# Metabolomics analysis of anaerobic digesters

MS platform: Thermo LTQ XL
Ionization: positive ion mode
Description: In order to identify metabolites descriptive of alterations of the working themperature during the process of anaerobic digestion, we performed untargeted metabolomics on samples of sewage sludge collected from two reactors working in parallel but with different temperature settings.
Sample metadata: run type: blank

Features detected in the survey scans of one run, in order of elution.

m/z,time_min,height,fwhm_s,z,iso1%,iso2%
483.407,3.52,5.3e3,18,-,-,-
112.896,3.54,8.9e3,9,-,-,-
268.103,3.57,1.1e4,19,-,-,-
60.044,3.60,3.4e5,4,-,-,-
288.117,3.60,7.4e3,30,-,-,-
210.079,3.60,6.0e3,41,-,-,-
178.880,3.62,5.3e3,74,-,-,-
168.932,3.62,5.3e3,4,-,-,-
105.042,3.63,1.1e4,30,-,-,-
112.895,3.65,1.5e4,7,-,-,-
64.016,3.65,5.0e3,9,-,-,-
60.044,3.66,3.4e5,8,-,-,-
424.362,3.66,8.8e3,9,-,-,-
325.072,3.66,8.3e3,36,-,-,-
112.050,3.66,6.1e3,19,-,-,-
100.112,3.68,5.2e3,7,-,-,-
286.108,3.71,7.4e3,6,-,-,-
164.110,3.73,1.0e5,40,1,6,-
168.933,3.74,1.1e4,5,-,-,-
60.044,3.76,3.6e5,9,-,-,-
59.060,3.76,2.1e5,16,-,-,-
158.153,3.76,5.3e3,10,-,-,-
74.096,3.79,1.2e5,31,-,-,-
151.096,3.79,1.6e4,78,-,-,-
122.096,3.79,1.1e4,6,-,-,-
79.988,3.79,8.5e3,6,-,-,-
189.052,3.79,5.4e3,11,-,-,-
100.112,3.81,6.8e3,4,-,-,-
408.368,3.81,6.1e3,24,-,-,-
79.989,3.82,8.7e3,9,-,-,-
79.991,3.82,5.2e3,16,-,-,-
105.042,3.84,1.0e4,26,-,-,-
112.050,3.84,5.1e3,10,-,-,-
60.044,3.86,2.9e5,4,-,-,-
124.087,3.86,7.6e3,8,-,-,-
239.106,3.87,5.7e3,32,-,-,-
326.066,3.89,6.1e3,18,-,-,-
100.112,3.90,6.7e3,7,-,-,-
368.028,3.92,2.1e4,182,1,17,-
286.106,3.94,9.2e3,37,-,-,-
423.994,3.97,7.7e3,10,-,-,-
60.044,3.98,3.2e5,5,-,-,-
268.097,3.98,1.3e4,5,-,-,-
268.103,3.98,7.5e3,13,-,-,-
123.091,4.00,1.0e4,12,-,-,-
82.052,4.00,6.0e3,21,-,-,-
286.123,4.03,6.3e3,8,-,-,-
81.044,4.05,7.8e3,37,-,-,-
120.966,4.05,7.2e3,10,-,-,-
251.184,4.05,6.3e3,10,-,-,-
79.990,4.05,6.2e3,5,-,-,-
95.023,4.05,4.9e3,12,-,-,-
124.087,4.06,6.8e3,9,-,-,-
65.019,4.08,8.6e3,38,-,-,-
199.188,4.10,7.9e3,15,-,-,-
206.024,4.11,6.9e3,12,-,-,-
166.974,4.13,2.0e4,4,-,-,-
325.072,4.13,9.3e3,18,-,-,-
152.959,4.13,8.8e3,9,-,-,-
104.992,4.13,8.7e3,6,-,-,-
326.067,4.13,8.5e3,7,-,-,-
61.047,4.13,6.1e3,13,-,-,-
112.895,4.14,8.6e3,30,-,-,-
713.066,4.16,5.2e3,66,-,-,-
105.042,4.27,1.1e4,12,-,-,-
120.966,4.29,5.0e3,10,-,-,-
113.045,4.30,6.2e3,25,-,-,-
325.072,4.32,8.6e3,9,-,-,-
199.180,4.34,1.3e4,171,-,-,-
378.321,4.34,1.1e4,23,-,-,-
397.294,4.34,7.8e3,8,-,-,-
105.042,4.35,1.0e4,15,-,-,-
166.097,4.35,5.7e3,26,-,-,-
125.070,4.35,4.9e3,50,-,-,-
82.052,4.37,8.3e3,11,-,-,-
123.092,4.37,7.7e3,6,-,-,-
328.321,4.37,7.1e3,13,-,-,-
151.096,4.42,1.6e4,53,-,-,-
80.993,4.42,1.0e4,8,-,-,-
325.071,4.42,8.1e3,31,-,-,-
288.117,4.42,7.5e3,33,-,-,-
286.120,4.43,1.2e4,45,-,-,-
64.015,4.43,5.9e3,13,-,-,-
286.108,4.45,1.3e4,19,-,-,-
302.305,4.46,1.3e4,51,-,-,-
268.103,4.51,1.3e4,50,-,-,-
326.066,4.51,7.8e3,38,-,-,-
288.119,4.51,4.9e3,11,-,-,-
79.990,4.53,8.6e3,16,-,-,-
81.044,4.53,6.5e3,16,-,-,-
286.121,4.54,8.7e3,20,-,-,-
394.352,4.57,1.1e4,62,-,-,-
168.068,4.57,5.9e3,49,-,-,-
419.276,4.57,5.8e3,22,-,-,-
60.044,4.59,3.5e5,6,-,-,-
74.096,4.62,9.5e4,112,1,2,-
195.122,4.62,2.0e4,4,-,-,-
122.096,4.62,1.6e4,4,-,-,-
94.065,4.62,8.3e3,6,-,-,-
173.078,4.62,5.6e3,9,-,-,-
369.028,4.62,5.1e3,17,-,-,-
286.107,4.64,9.5e3,12,-,-,-
118.086,4.65,7.3e3,20,-,-,-
59.060,4.70,2.2e5,16,-,-,-
244.190,4.70,5.2e4,5,-,-,-
226.180,4.70,1.8e4,7,-,-,-
163.132,4.70,5.3e3,14,-,-,-
546.398,4.70,5.2e3,10,-,-,-
124.087,4.72,5.9e3,11,-,-,-
104.992,4.75,8.0e3,24,-,-,-
268.097,4.78,1.2e4,7,-,-,-
80.993,4.78,7.2e3,32,-,-,-
59.060,4.80,2.0e5,7,-,-,-
210.993,4.80,5.3e3,72,-,-,-
79.991,4.80,5.3e3,8,-,-,-
60.044,4.83,2.9e5,4,-,-,-
207.159,4.83,1.4e4,124,-,-,-
468.388,4.83,8.1e3,46,-,-,-
354.285,4.83,5.6e3,15,-,-,-
165.113,4.84,9.4e3,35,-,-,-
408.368,4.84,6.0e3,60,-,-,-
105.042,4.86,1.4e4,18,-,-,-
377.325,4.86,6.1e3,45,-,-,-
286.122,4.88,8.2e3,9,-,-,-
289.112,4.88,6.0e3,38,-,-,-
100.112,4.88,5.2e3,21,-,-,-
288.117,4.89,7.7e3,13,-,-,-
59.060,4.91,2.1e5,9,-,-,-
512.414,4.91,8.7e3,13,-,-,-
123.092,4.92,1.1e4,14,-,-,-
81.044,4.92,7.0e3,24,-,-,-
199.188,4.92,5.0e3,6,-,-,-
118.086,4.94,8.1e3,10,-,-,-
59.060,4.95,1.8e5,5,-,-,-
112.895,4.95,1.0e4,52,-,-,-
452.393,4.95,9.1e3,38,-,-,-
152.959,4.95,5.2e3,13,-,-,-
96.921,4.97,8.8e3,26,-,-,-
59.060,5.02,2.1e5,7,-,-,-
326.064,5.02,8.0e3,11,-,-,-
397.293,5.08,8.5e3,20,-,-,-
380.337,5.08,6.8e3,13,-,-,-
129.076,5.08,6.0e3,14,-,-,-
59.060,5.10,2.4e5,8,-,-,-
419.276,5.10,6.0e3,21,-,-,-
164.110,5.11,1.8e5,13,1,6,-
286.106,5.11,1.5e4,21,-,-,-
438.379,5.13,1.3e4,6,-,-,-
59.060,5.14,1.8e5,4,-,-,-
83.060,5.18,3.3e4,28,-,-,-
182.948,5.18,1.8e4,14,-,-,-
81.044,5.18,7.0e3,16,-,-,-
325.072,5.19,1.2e4,44,-,-,-
56.049,5.19,6.6e3,13,-,-,-
204.903,5.19,5.1e3,54,-,-,-
131.162,5.19,4.9e3,10,-,-,-
113.045,5.21,7.4e3,21,-,-,-
286.129,5.21,6.5e3,10,-,-,-
288.116,5.22,9.1e3,12,-,-,-
371.298,5.24,1.2e4,58,-,-,-
61.047,5.24,6.2e3,11,-,-,-
100.112,5.24,5.0e3,8,-,-,-
326.067,5.25,1.1e4,51,-,-,-
546.399,5.27,6.1e3,27,-,-,-
715.064,5.27,5.8e3,17,-,-,-
143.081,5.29,1.0e4,60,-,-,-
96.921,5.29,9.6e3,16,-,-,-
95.023,5.29,6.8e3,9,-,-,-
122.096,5.29,5.6e3,8,-,-,-
164.110,5.30,2.2e5,10,-,-,-
370.295,5.30,4.0e4,310,-,-,-
378.321,5.30,7.5e3,35,-,-,-
540.446,5.30,7.0e3,8,-,-,-
111.066,5.32,5.0e4,50,-,-,-
268.097,5.32,1.7e4,8,-,-,-
172.132,5.32,8.2e3,25,-,-,-
79.029,5.32,6.5e3,25,-,-,-
164.110,5.35,2.4e5,4,-,-,-
171.149,5.35,7.8e4,102,-,-,-
350.326,5.35,8.9e3,8,-,-,-
104.992,5.36,1.1e4,7,-,-,-
286.128,5.36,6.4e3,7,-,-,-
286.100,5.36,5.1e3,7,-,-,-
81.044,5.38,6.0e3,11,-,-,-
286.119,5.40,2.6e4,9,-,-,-
165.109,5.41,1.1e4,15,-,-,-
496.419,5.41,1.0e4,37,-,-,-
289.112,5.41,8.6e3,19,-,-,-
206.900,5.41,7.9e3,23,-,-,-
356.352,5.41,6.2e3,23,-,-,-
80.993,5.43,9.1e3,31,-,-,-
82.052,5.43,6.5e3,20,-,-,-
286.107,5.44,2.0e4,34,-,-,-
286.107,5.44,1.5e4,31,-,-,-
146.980,5.44,1.0e4,33,-,-,-
131.081,5.46,8.7e3,9,-,-,-
206.024,5.47,1.2e4,17,-,-,-
190.050,5.47,5.9e3,26,-,-,-
239.106,5.49,7.2e3,21,-,-,-
614.482,5.49,5.5e3,41,-,-,-
